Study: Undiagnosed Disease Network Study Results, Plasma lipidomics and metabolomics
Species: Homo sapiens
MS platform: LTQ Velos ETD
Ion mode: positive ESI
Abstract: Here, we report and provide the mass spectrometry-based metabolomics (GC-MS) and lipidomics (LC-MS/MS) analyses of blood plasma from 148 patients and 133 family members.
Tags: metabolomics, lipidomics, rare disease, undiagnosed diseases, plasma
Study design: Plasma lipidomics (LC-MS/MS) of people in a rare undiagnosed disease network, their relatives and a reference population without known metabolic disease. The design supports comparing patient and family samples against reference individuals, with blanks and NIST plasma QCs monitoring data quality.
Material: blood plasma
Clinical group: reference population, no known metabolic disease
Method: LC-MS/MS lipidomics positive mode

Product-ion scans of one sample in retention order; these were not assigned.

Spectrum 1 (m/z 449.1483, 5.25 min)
strong (>30%): 393.0941
medium (5-30%): 431.3470
weak (<5%): 319.1402 337.0761 361.1425 389.2345 391.1664 394.0485 403.4011 412.3879 413.3530 414.4145 430.3560 432.3759

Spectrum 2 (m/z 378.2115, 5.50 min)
strong (>30%): 99.0587 111.1048 112.9613 115.1432 123.0812 141.0795 157.0750 248.1744 360.3073 361.2374
medium (5-30%): 101.1316 131.0208 342.0940 343.1913

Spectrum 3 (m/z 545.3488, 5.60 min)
strong (>30%): 272.2837 273.2682
medium (5-30%): 274.3376 415.4582 485.2769 510.4596 527.2477 528.3493 537.1712
weak (<5%): 353.2909 457.5388 459.0162 471.2743 513.3841

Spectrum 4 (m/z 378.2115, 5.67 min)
strong (>30%): 99.0407 113.0718 115.0691 157.1249 247.9966 360.2473 361.2074
medium (5-30%): 83.0925 101.1135 111.1428 123.0688 137.0983 141.1233 343.2559

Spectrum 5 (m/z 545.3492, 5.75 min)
strong (>30%): 272.3272 273.2761 527.2606 528.3555
medium (5-30%): 283.1193 373.2718 415.3851 429.3520 431.2865 469.2730 485.4333 487.4047 509.4377 510.4336

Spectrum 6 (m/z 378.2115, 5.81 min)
strong (>30%): 97.0574 99.0372 113.1003 115.1309 157.0923 360.2555 361.2430
medium (5-30%): 95.1281 101.1145 111.0752 123.0763 141.1187 248.1544 343.0811

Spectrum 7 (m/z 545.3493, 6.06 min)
strong (>30%): 509.4137 527.3753 528.3564
medium (5-30%): 277.1501 293.2615 319.2693 356.1691 359.2892 429.3210 447.0007 457.4213 469.8292 485.7086 503.4044

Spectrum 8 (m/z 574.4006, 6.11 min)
strong (>30%): 539.3874 556.5247 557.3478
medium (5-30%): 123.1395 401.1881 480.9924 497.1015 499.4011 503.9054 514.3809 516.4768 521.4677 538.5966 555.5798

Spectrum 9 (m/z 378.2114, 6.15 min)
strong (>30%): 97.0430 99.0260 115.0645 157.1421 248.2026 360.3077 361.1704
medium (5-30%): 101.0655 109.1343 111.1172 123.1609 141.1013 318.2126 322.1830

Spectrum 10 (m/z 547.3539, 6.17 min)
strong (>30%): 529.4189 530.3957
medium (5-30%): 417.3045 459.2356 485.4344 487.3941 489.4195 501.4701 503.3969 511.3855 512.4005 515.4405 528.5439 538.5455

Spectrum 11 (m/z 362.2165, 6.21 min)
strong (>30%): 344.3052 345.2284 362.2205
medium (5-30%): 99.0486 101.1131 111.1342 113.0508 115.1011 123.1503 157.1282 302.2451 327.2335 343.3038
weak (<5%): 215.2026

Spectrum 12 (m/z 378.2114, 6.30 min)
strong (>30%): 97.0409 99.0342 113.0923 360.3064 361.2848 378.2104
medium (5-30%): 101.1348 115.1141 123.0712 141.0970 157.0294 159.0952 248.2180 343.2530

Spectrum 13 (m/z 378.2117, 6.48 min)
strong (>30%): 99.0333 113.0493 360.2064 361.2154
medium (5-30%): 95.0265 97.1113 111.1026 115.1106 123.0999 141.0616 155.0204 157.0920 247.9957 318.1826

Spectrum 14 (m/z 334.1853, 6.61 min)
strong (>30%): 97.0597 171.1114 316.1579 317.1248
medium (5-30%): 98.9957 101.1139 113.0131 115.0463 157.0688 167.0621 169.1420 215.1740 280.2894 299.1646

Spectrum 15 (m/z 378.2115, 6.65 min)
strong (>30%): 360.2393 361.1993 378.2120
medium (5-30%): 97.0702 98.9907 101.1233 111.1334 113.0925 115.0356 123.0034 141.0818 157.0786 248.1507 343.2377

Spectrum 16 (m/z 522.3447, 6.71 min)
strong (>30%): 184.0768 185.0670 504.3782
medium (5-30%): 186.0507 503.4160
weak (<5%): 125.0590 486.4578 502.3932 505.3544

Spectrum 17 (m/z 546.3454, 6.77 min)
strong (>30%): 527.4053 528.3709
medium (5-30%): 184.0789 185.1059 529.3770
weak (<5%): 186.1015 526.6136

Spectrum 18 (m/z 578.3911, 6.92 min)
strong (>30%): 520.4020
medium (5-30%): 560.4446 561.3447
weak (<5%): 405.2899 448.4188 515.5146 518.5647 519.4141 521.3336 542.3645 543.4139 559.4177 569.3799 569.9908

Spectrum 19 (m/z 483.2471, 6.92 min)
strong (>30%): 104.1068 184.0732 483.2481
medium (5-30%): 146.9818 337.2736 464.3132
weak (<5%): 105.1100 124.9998 185.0768 258.1097 299.2580 359.2558 439.2216 465.3171

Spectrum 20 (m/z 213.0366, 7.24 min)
strong (>30%): 195.1509
medium (5-30%): 111.1438 139.1288 153.1635 155.1746 167.2193 169.1309 177.1655 181.2163 185.1529
weak (<5%): 107.1064 125.1386 157.2019

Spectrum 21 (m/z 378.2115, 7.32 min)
strong (>30%): 99.0434 115.1178 123.1123 141.0800 157.0357 248.1606 360.3313 361.2941
medium (5-30%): 101.0996 111.1480 113.1074 342.3161 343.2486 359.4160

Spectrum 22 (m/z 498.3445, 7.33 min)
strong (>30%): 184.0649 185.0490 479.4349 480.3473
medium (5-30%): 186.0347 481.3249
weak (<5%): 124.9236 478.4713

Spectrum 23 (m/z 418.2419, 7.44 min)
strong (>30%): 401.3520
medium (5-30%): 123.0852 275.1398 305.1488 331.3495 359.2023 361.1885 363.2180 383.2698 402.2119
weak (<5%): 293.1362 375.3688 377.4073 391.3490

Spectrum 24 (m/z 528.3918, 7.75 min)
strong (>30%): 184.0283 510.3753 511.3675
weak (<5%): 125.1399 166.0793 509.3379 512.0448 518.7734

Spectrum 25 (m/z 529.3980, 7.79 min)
strong (>30%): 184.0694 511.4369 512.4069
medium (5-30%): 185.0614

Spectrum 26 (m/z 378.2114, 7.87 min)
strong (>30%): 99.0397 115.0824 360.3461 361.3243
medium (5-30%): 95.1175 97.1165 109.1502 111.1055 113.1035 157.1732 195.1224 248.1577 318.3669 343.2819

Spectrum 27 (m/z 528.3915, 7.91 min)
strong (>30%): 510.4245
medium (5-30%): 184.0831 511.3765
weak (<5%): 283.3094 471.1967 472.2510 493.3504 519.9304

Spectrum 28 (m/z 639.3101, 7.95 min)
strong (>30%): 527.1858 583.2482
medium (5-30%): 393.0858 394.0891 395.0911 526.1831 582.2453 639.3106
weak (<5%): 337.0231 338.0263 339.0287 471.1225 525.1789 581.2423

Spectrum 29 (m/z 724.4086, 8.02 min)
strong (>30%): 689.5967 706.6025 707.6206
medium (5-30%): 551.3558 552.3823 592.5400 631.5704 637.3581 638.5405 664.5833 666.5597 697.9077 705.7589 716.3297

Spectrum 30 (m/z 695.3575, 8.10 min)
strong (>30%): 184.0824 395.2466 421.0615 423.4706 451.3650 465.3471 467.3712 565.4390 579.0581 621.4283 635.4254 677.5634 678.4917 686.9495

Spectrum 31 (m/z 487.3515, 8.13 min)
strong (>30%): 469.3867
medium (5-30%): 346.3655
weak (<5%): 426.3632 443.4062 470.4381

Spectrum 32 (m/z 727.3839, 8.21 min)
strong (>30%): 613.2682 669.3301
medium (5-30%): 369.1824 614.2715 670.3364 727.3841
weak (<5%): 123.0414 181.0833 184.0733 195.0994 237.1108 253.1037 313.1190 557.2051

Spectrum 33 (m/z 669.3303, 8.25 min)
strong (>30%): 369.1820 557.2061 613.2687 669.3307
medium (5-30%): 181.0259 245.0935 283.1092 313.1196
weak (<5%): 189.0310 227.0466 339.1718 353.1874 383.1980 501.1431

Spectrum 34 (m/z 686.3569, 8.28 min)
strong (>30%): 669.4388
medium (5-30%): 627.5610 651.5641 668.6020
weak (<5%): 429.0852 431.2057 556.3924 588.4210 598.4437 626.5862 628.5946 633.3843 650.7685 667.5914

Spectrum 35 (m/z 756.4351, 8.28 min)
strong (>30%): 613.2692 669.3304
medium (5-30%): 133.0856 177.1117 184.0730 369.1811 697.4067 698.4142
weak (<5%): 122.0809 155.8619 209.0781 324.8877 655.8412 716.6016

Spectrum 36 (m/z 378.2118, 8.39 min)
strong (>30%): 319.1853
medium (5-30%): 360.2577 361.1688 378.2120
weak (<5%): 97.1288 99.0265 113.0999 115.0597 123.0295 141.0396 157.1191 248.2305 320.2613 343.2491

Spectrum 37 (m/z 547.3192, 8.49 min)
strong (>30%): 433.3575 529.4632
medium (5-30%): 415.3991 487.2918 511.4673 528.6078 530.3857
weak (<5%): 403.2632 417.3524 459.2479 488.3752 489.2998 493.4896 503.4510

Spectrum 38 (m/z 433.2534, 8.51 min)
strong (>30%): 415.3348 416.2529
medium (5-30%): 321.1377 373.1996 375.2752 387.3704 397.3083 404.3823 405.4878 414.3383
weak (<5%): 303.1823 345.2978 389.3572 401.3798

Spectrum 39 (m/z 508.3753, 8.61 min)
strong (>30%): 508.3713
medium (5-30%): 104.0984 448.2882 489.4531 490.4012 491.2929
weak (<5%): 123.0497 156.8548 378.2557 419.4030 447.2998 449.2881 472.3337 473.3107

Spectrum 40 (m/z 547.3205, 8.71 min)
strong (>30%): 487.2785 488.3043 529.4432
medium (5-30%): 417.3187 489.3164 511.4279 530.4143
weak (<5%): 399.3173 433.4372 459.3144 473.4054 503.4592 512.3247 528.3881

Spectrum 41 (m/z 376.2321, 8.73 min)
strong (>30%): 99.0158 157.0378 341.1896 358.3198 359.1645
medium (5-30%): 97.0445 111.0760 113.0900 115.0558 123.1222 169.1014 299.2062 316.0786 357.3496

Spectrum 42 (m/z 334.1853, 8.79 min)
strong (>30%): 97.1094 316.2229 317.1159
medium (5-30%): 109.1212 113.0771 115.0995 123.1033 141.1460 149.0249 157.1656 169.0290 171.1385 274.3164 299.2404

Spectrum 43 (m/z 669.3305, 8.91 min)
strong (>30%): 313.1196 369.1820 557.2061 613.2686 669.3304
medium (5-30%): 181.0258 245.0935 283.1093
weak (<5%): 189.0310 227.0468 339.1717 353.1871 383.1983 501.1433

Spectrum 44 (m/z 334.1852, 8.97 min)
strong (>30%): 171.1222 316.2061 317.1284
medium (5-30%): 99.0260 101.1012 109.1315 113.0069 115.0357 149.1092 157.1102 167.0288 169.1266 274.1937 299.0880

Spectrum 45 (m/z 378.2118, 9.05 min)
strong (>30%): 97.0983 99.1154 113.1110 115.0523 156.9190 248.2723 360.3168 361.1408
medium (5-30%): 101.1005 111.1130 123.1159 141.1862 318.2828 343.2848

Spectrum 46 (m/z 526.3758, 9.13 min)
strong (>30%): 184.0951 507.4327 508.3910
medium (5-30%): 185.0852
weak (<5%): 186.0765 506.6060

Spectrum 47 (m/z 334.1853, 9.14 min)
strong (>30%): 169.1361 298.9750 316.3045 317.2697
medium (5-30%): 113.1206 115.1013 149.1465 155.1311 157.1063 167.1563 171.1989 215.2230 257.1906 274.1466

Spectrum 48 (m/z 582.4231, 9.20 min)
strong (>30%): 524.3799 565.4098
medium (5-30%): 283.2078 522.2850 526.2208 547.3043 564.3156
weak (<5%): 409.2166 452.2001 523.5983 525.1758 536.5437 546.3123 573.9233

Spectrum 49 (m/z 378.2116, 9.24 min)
strong (>30%): 97.1009 99.0957 113.0484 115.0626 157.0881 248.1692 360.2175 361.2162
medium (5-30%): 95.0282 123.1345 141.0789 318.3128 343.1288 359.2617

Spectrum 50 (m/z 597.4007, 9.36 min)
strong (>30%): 219.1646
medium (5-30%): 578.8945 579.6678 580.3615
weak (<5%): 203.0942 353.1705 467.2384 497.2610 509.2484 523.2631 524.2744 537.2089 539.3882 565.4250

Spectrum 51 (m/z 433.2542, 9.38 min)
strong (>30%): 415.3435 416.2281
medium (5-30%): 373.1595 375.2026 387.3345 397.3015 405.4965 414.3407
weak (<5%): 319.1306 321.0510 345.2274 361.1940 389.2435 398.2445

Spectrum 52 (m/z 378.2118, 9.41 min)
strong (>30%): 97.0694 99.0485 113.0484 115.1265 157.0548 360.3203 361.2009
medium (5-30%): 95.1324 111.0610 123.1012 141.1608 248.1430 318.2602 343.2342

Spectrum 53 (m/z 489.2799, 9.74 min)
strong (>30%): 471.4183 472.3593
medium (5-30%): 321.2477 341.2877 359.3394 361.2455 377.3223 401.3384 427.4571 429.2029 431.2605 445.3971 453.3344 480.9083

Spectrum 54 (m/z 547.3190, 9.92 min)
strong (>30%): 529.4804 530.3622
medium (5-30%): 309.2527 417.3649 433.2606 459.4485 473.3914 487.2362 488.1990 489.3800 503.3552 511.5158 512.4230 528.6038

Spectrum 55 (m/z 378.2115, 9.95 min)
strong (>30%): 99.0768 113.1262 115.0635 141.1715 157.1679 248.1656 360.3012 361.2614
medium (5-30%): 101.1221 111.1263 123.0781 137.1186 318.2264 359.4407

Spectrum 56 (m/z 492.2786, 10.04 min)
strong (>30%): 362.1783 432.3752 473.5085 474.3839 475.2259
medium (5-30%): 111.1028 112.9671 123.0985 157.1916 415.0804 418.3680 434.3218 456.4839 457.3288

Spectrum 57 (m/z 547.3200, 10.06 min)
strong (>30%): 528.6172 529.4681 530.3101
medium (5-30%): 415.2913 417.2620 433.3710 459.2910 485.4090 487.3773 489.1828 501.3386 503.2516 511.2979 512.2341

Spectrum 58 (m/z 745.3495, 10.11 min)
strong (>30%): 687.3381 727.4985
medium (5-30%): 184.0973 615.4316 685.3298 728.6677
weak (<5%): 427.3070 555.1902 557.4639 631.4922 657.3914 683.5795 709.4326 710.5316

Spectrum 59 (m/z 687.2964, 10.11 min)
strong (>30%): 331.0858 387.1481 575.1715 631.2344
medium (5-30%): 198.9919 519.1092 687.2966
weak (<5%): 147.1168 189.0306 189.1638 239.0467 245.0936 275.0234

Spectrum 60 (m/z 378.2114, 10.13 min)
strong (>30%): 97.0935 99.0494 113.0517 115.0395 123.0770 157.1124 360.3181 361.2690
medium (5-30%): 101.0674 111.0587 141.0934 248.1499 318.1577 343.2141

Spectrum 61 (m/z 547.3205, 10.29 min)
strong (>30%): 528.5936 529.4390 530.3112
medium (5-30%): 285.0609 403.4359 417.3159 459.3725 473.2038 485.4281 487.2533 489.2542 503.4265 511.4772 512.3464

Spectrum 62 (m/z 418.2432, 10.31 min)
strong (>30%): 401.2765
medium (5-30%): 275.2298 279.1989 293.1684 307.3819 331.2207 359.1728 361.2722 363.2718 373.3241 375.3034 383.2453 384.3040 402.2935

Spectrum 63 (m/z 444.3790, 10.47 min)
strong (>30%): 426.2636 427.2587 444.3725
medium (5-30%): 311.3100 325.3407 386.3247 399.2914 409.2595
weak (<5%): 283.2330 367.3068 381.2083 385.2898 398.4461 412.4072

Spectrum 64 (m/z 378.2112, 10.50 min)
strong (>30%): 97.0954 99.0449 113.0491 115.0871 141.0985 157.0521 248.1515 360.3012 361.2193
medium (5-30%): 95.1316 101.1388 111.1413 123.0721 318.2319

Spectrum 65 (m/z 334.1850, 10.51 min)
strong (>30%): 97.1310 171.2150 316.2110 317.2229
medium (5-30%): 99.0173 101.1178 109.0595 111.1142 113.0974 115.0297 149.1192 157.0806 169.1451 274.2180

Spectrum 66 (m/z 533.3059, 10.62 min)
strong (>30%): 515.4338
medium (5-30%): 403.2628 445.3095 473.3755 475.4306 487.5356 489.2595 497.5092 516.3588 524.8355
weak (<5%): 419.3555 471.4781 498.3210 501.5225

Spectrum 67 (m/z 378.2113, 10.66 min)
strong (>30%): 97.0991 99.0627 101.1301 111.1326 113.0763 115.0377 123.1333 141.0039 157.1230 248.2776 318.2039 360.3306 361.1732
medium (5-30%): 343.1875

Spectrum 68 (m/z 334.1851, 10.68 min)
strong (>30%): 171.2067 299.0861 316.2026 317.1714
medium (5-30%): 97.0888 101.0630 109.0566 113.0737 115.1529 149.1607 157.0886 169.0613 215.2057 274.2234

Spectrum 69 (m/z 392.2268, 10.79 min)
strong (>30%): 148.9925 280.1115 374.3427 375.1903 392.2282
medium (5-30%): 97.1293 98.9725 113.0586 150.0549 157.0631 262.1031 279.1649 357.1453 373.3110

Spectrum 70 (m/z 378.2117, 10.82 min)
strong (>30%): 97.0696 99.1100 111.1173 113.0909 123.0814 157.1057 248.1604 360.3331 361.1962
medium (5-30%): 141.0826 155.1455 318.2463 343.2826 359.6906

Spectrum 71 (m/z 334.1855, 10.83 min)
strong (>30%): 299.0383 316.1541 317.2801
medium (5-30%): 99.1304 109.1316 113.0943 115.0975 123.1239 149.1078 167.1347 169.1410 171.0881 215.1990 274.1885

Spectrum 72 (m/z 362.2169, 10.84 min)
strong (>30%): 344.2357 345.1815
medium (5-30%): 97.1057 101.1110 111.0551 113.1111 115.0791 123.0963 141.1334 156.9722 215.2149 287.1242 302.1672 327.0704

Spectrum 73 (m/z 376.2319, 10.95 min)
strong (>30%): 99.0695 157.0275 341.2144 359.2109
medium (5-30%): 109.0480 111.0715 113.0898 115.1112 123.1149 141.1124 169.1200 299.2291 316.2432 340.2048

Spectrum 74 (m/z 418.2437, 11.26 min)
strong (>30%): 401.2982
medium (5-30%): 123.0351 127.1284 293.2655 319.3064 331.2636 361.3528 363.2069 373.2125 375.3168 377.4115 383.3216 384.2265 402.1999

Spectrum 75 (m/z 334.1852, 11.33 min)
strong (>30%): 316.2419 317.1476
medium (5-30%): 97.0346 99.0138 111.0714 113.0842 115.0392 141.0312 149.1023 167.1325 169.1677 171.1819 215.0529 299.1190

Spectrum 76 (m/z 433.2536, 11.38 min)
strong (>30%): 415.2163 416.2131
medium (5-30%): 303.1584 313.3173 319.0936 321.1179 333.2367 345.2204 373.1973 375.1403 387.3293 389.2656 397.3294 398.2711

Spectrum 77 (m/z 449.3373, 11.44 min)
strong (>30%): 431.3349 449.3317
medium (5-30%): 319.2505 335.1642 361.2561 389.2121 391.2878 403.2642 413.3351 432.2579
weak (<5%): 349.1628 387.2900 414.2957 430.3200

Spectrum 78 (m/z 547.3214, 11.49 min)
strong (>30%): 529.4246
medium (5-30%): 417.2355 459.2478 487.4095 489.2740 501.3521 502.3441 503.2403 511.4639 512.3565 515.3483 528.4953 530.2628
weak (<5%): 357.2328

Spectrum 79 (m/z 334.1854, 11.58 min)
strong (>30%): 97.0710 316.2188 317.2470
medium (5-30%): 99.0869 101.0755 113.1232 115.0585 149.0350 157.1538 167.1620 169.0546 171.1483 274.1542 299.1786

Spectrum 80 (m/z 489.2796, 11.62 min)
strong (>30%): 377.1304 471.2979
medium (5-30%): 317.1205 359.2324 401.2762 429.4104 431.3420 439.3927 445.3633 453.4021 457.3857 472.2185 480.7827
weak (<5%): 373.4245

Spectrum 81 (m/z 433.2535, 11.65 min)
strong (>30%): 415.2563 416.2281
medium (5-30%): 303.1733 321.0883 323.0899 333.2000 345.2513 373.1913 375.2571 387.3825 389.3716 397.2976 398.2206 405.3841

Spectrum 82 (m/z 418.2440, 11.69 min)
strong (>30%): 93.0190 95.0852 109.1010 119.0870 123.0804 123.1174 137.0592 137.1316 288.7968 303.8586 305.1381 359.2527 401.3028

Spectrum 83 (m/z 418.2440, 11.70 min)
strong (>30%): 401.3682 402.2391
medium (5-30%): 195.0807 275.2975 277.2683 331.3853 359.2852 361.2977 363.1908 373.3130 375.3648 383.2151 387.4254 400.3852

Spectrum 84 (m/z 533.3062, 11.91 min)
strong (>30%): 515.4666 524.9755
medium (5-30%): 403.3176 419.3775 421.4103 433.2902 445.3822 473.4432 475.3122 487.5105 497.5266 498.4471 514.6248 516.3528

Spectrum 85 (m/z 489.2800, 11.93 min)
strong (>30%): 317.1120 377.1544 471.3665
medium (5-30%): 335.2037 429.2613 431.2087 439.4762 443.4189 445.3096 453.3004 454.3087 457.5504 472.3411 480.8527

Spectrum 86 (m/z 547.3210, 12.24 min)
strong (>30%): 529.4810 530.4393
medium (5-30%): 417.2583 459.3673 470.2963 485.3414 487.2422 489.3318 501.5040 503.3666 511.4746 512.3445 528.5743 538.1442

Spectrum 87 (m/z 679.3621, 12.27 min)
strong (>30%): 549.3754 619.5144 660.8651 661.5430 662.5784
medium (5-30%): 377.2335 419.2933 491.3253 507.3819 521.2905 547.5129 591.5688 605.4084 621.4545

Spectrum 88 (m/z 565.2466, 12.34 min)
strong (>30%): 104.1067
medium (5-30%): 184.0730 223.0515 271.2053 279.1139 453.1215 509.1844 565.2451
weak (<5%): 105.1101 124.9997 159.0804 215.1425 335.1752 377.0917

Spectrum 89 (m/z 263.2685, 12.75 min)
strong (>30%): 132.1331
medium (5-30%): 245.1574
weak (<5%): 123.0757 146.1521 151.0795 163.1435 167.1440 189.1346 203.0832 205.1084 217.0970 220.9419 227.2379 246.1370

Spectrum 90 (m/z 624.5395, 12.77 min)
strong (>30%): 327.2230 467.3518
medium (5-30%): 133.0551 177.0974 273.2327 606.6003 607.5457
weak (<5%): 221.0784 229.1817 239.1453 265.1649 283.2365 309.3060 423.3938

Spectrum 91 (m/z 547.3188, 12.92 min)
strong (>30%): 528.5741 529.4231 530.3067
medium (5-30%): 417.2479 447.4270 459.2238 470.3712 473.3645 487.3085 489.3626 501.4015 503.2434 511.4129 512.2939
